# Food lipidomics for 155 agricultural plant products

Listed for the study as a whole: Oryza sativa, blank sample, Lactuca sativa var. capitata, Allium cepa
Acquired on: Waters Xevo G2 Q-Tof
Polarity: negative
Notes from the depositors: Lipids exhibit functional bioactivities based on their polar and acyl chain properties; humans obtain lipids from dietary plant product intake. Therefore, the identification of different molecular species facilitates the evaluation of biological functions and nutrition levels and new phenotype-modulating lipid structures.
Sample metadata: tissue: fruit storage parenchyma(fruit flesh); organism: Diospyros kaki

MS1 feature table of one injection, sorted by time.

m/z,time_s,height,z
257.823,172,4.0e2,-
137.013,173,1.8e2,-
142.885,173,1.5e2,-
123.055,173,2.1e2,-
255.235,173,3.3e2,-
101.933,173,2.7e2,-
144.926,173,2.2e2,-
160.842,174,1.8e2,-
199.806,174,2.9e2,-
191.020,174,2.0e2,-
197.807,174,4.1e2,-
162.841,174,2.2e2,-
262.897,174,1.2e2,-
134.894,175,2.8e2,-
288.754,175,1.6e2,-
101.936,175,1.0e2,-
200.858,175,2.5e2,-
297.873,175,1.7e2,-
118.927,175,1.3e2,-
107.025,176,2.8e2,-
255.231,176,1.7e2,-
225.799,176,1.6e2,-
122.038,176,1.1e2,-
134.890,176,2.8e2,-
144.921,176,2.4e2,-
142.883,176,4.2e2,-
299.202,176,2.1e2,-
263.892,177,2.6e2,-
159.974,177,1.4e2,-
101.933,177,2.5e2,-
159.980,177,1.6e2,-
320.717,177,4.5e2,-
106.042,177,2.2e2,-
124.056,177,1.6e2,-
318.719,177,3.6e2,-
217.847,178,2.7e2,-
121.041,178,2.4e2,-
199.808,178,2.5e2,-
200.856,178,2.5e2,-
324.714,178,2.0e2,-
261.890,178,1.6e2,-
197.811,178,4.3e2,-
695.467,178,2.5e2,-
144.880,178,2.4e2,-
134.036,179,1.4e2,-
133.013,179,3.1e2,-
157.054,179,2.2e2,-
243.897,179,1.8e2,-
130.043,179,1.5e2,-
288.754,179,1.1e2,-
199.805,179,2.6e2,-
136.891,179,9.6e1,-
144.920,180,1.2e2,-
142.885,181,2.9e2,-
146.966,181,2.1e2,-
101.937,181,3.4e2,-
145.055,181,1.2e2,-
257.819,181,3.6e2,-
106.038,182,1.5e2,-
299.862,183,3.3e2,-
195.812,183,4.6e2,-
299.204,183,1.6e2,-
144.054,183,1.4e2,-
200.857,183,4.5e2,-
258.901,183,1.9e2,-
243.901,183,3.4e2,-
116.930,183,1.8e2,-
322.717,184,4.7e2,-
255.825,184,4.6e2,-
225.798,184,1.3e2,-
109.044,185,3.2e2,-
142.882,185,3.0e2,-
101.939,185,1.2e2,-
115.920,185,3.0e2,-
159.976,185,1.4e2,-
148.051,185,1.4e2,-
133.016,186,2.9e2,-
134.893,186,2.9e2,-
263.887,186,1.4e2,-
320.715,186,4.5e2,-
322.715,186,4.0e2,-
148.056,187,3.2e2,-
195.813,187,3.7e2,-
116.926,187,1.6e2,-
279.238,187,1.8e2,-
162.838,188,3.9e2,-
255.824,188,3.7e2,-
107.023,188,1.5e2,-
130.043,188,2.2e2,-
182.835,188,1.0e2,-
324.717,189,3.3e2,-
144.888,189,2.3e2,-
187.941,189,2.0e2,-
691.442,189,1.4e2,-
115.925,189,1.3e2,-
261.896,189,3.5e2,-
735.483,190,1.6e2,-
620.424,190,3.2e2,-
219.949,190,1.2e2,-
299.205,190,1.8e2,-
144.924,191,2.4e2,-
146.966,191,1.2e2,-
134.897,192,2.8e2,-
620.435,192,2.5e2,-
225.807,192,1.6e2,-
199.805,192,3.2e2,-
148.052,192,2.8e2,-
101.934,192,1.9e2,-
263.891,192,1.7e2,-
122.038,192,1.4e2,-
837.488,193,4.4e2,-
320.716,193,2.9e2,-
133.015,193,3.1e2,-
121.039,193,2.7e2,-
142.883,193,2.6e2,-
119.027,193,1.5e2,-
115.925,193,2.0e2,-
199.809,194,2.7e2,-
853.484,194,3.6e2,-
711.474,194,2.6e2,-
160.840,194,2.2e2,-
162.837,194,2.0e2,-
134.899,194,1.4e2,-
144.879,195,2.8e2,-
142.887,195,1.4e2,-
134.031,195,1.2e2,-
195.811,196,4.7e2,-
221.846,196,4.0e2,-
134.896,196,4.0e2,-
261.892,196,2.1e2,-
123.057,196,1.9e2,-
324.720,196,1.8e2,-
257.828,197,4.5e2,-
122.032,197,1.8e2,-
669.455,197,1.3e2,-
318.716,197,2.8e2,-
145.057,197,2.5e2,-
199.809,198,2.6e2,-
255.831,198,2.4e2,-
134.037,198,1.4e2,-
146.968,198,1.2e2,-
160.054,198,1.2e2,-
144.884,198,2.4e2,-
102.933,198,1.1e2,-
144.924,198,2.0e2,-
101.933,198,2.2e2,-
736.488,199,4.0e2,-
169.874,199,1.1e2,-
227.794,199,2.5e2,-
121.039,199,1.6e2,-
693.448,199,1.7e2,-
220.850,199,1.1e2,-
322.717,200,4.6e2,-
199.805,200,4.3e2,-
162.842,200,3.8e2,-
299.201,200,2.4e2,-
136.890,200,1.8e2,-
201.863,200,1.4e2,-
124.054,200,1.0e2,-
109.038,200,3.5e2,-
136.053,200,2.4e2,-
110.045,200,1.3e2,-
611.397,200,2.4e2,-
115.005,200,2.4e2,-
119.024,200,3.9e2,-
123.057,200,1.2e2,-
182.841,200,1.0e2,-
159.897,201,9.5e1,-
144.880,201,4.0e2,-
101.936,201,3.2e2,-
159.977,201,2.4e2,-
261.997,201,1.7e2,-
288.757,201,1.2e2,-
691.445,201,2.2e2,-
134.897,202,3.5e2,-
257.823,202,3.5e2,-
789.487,202,2.8e2,-
633.428,202,2.0e2,-
225.802,202,1.4e2,-
324.712,202,2.2e2,-
148.050,202,1.2e2,-
111.007,202,1.0e2,-
693.452,203,3.3e2,-
134.036,203,1.5e2,-
738.261,205,3.7e2,-
318.718,206,1.8e2,-
101.932,206,1.9e2,-
146.965,207,3.7e2,-
107.024,207,2.3e2,-
200.863,207,2.8e2,-
106.041,207,1.5e2,-
133.015,208,3.4e2,-
844.506,208,2.7e2,-
669.440,208,2.5e2,-
115.919,208,2.4e2,-
115.003,208,1.0e2,-
144.882,208,2.0e2,-
691.433,208,1.3e2,-
297.867,208,9.8e1,-
225.798,208,1.5e2,-
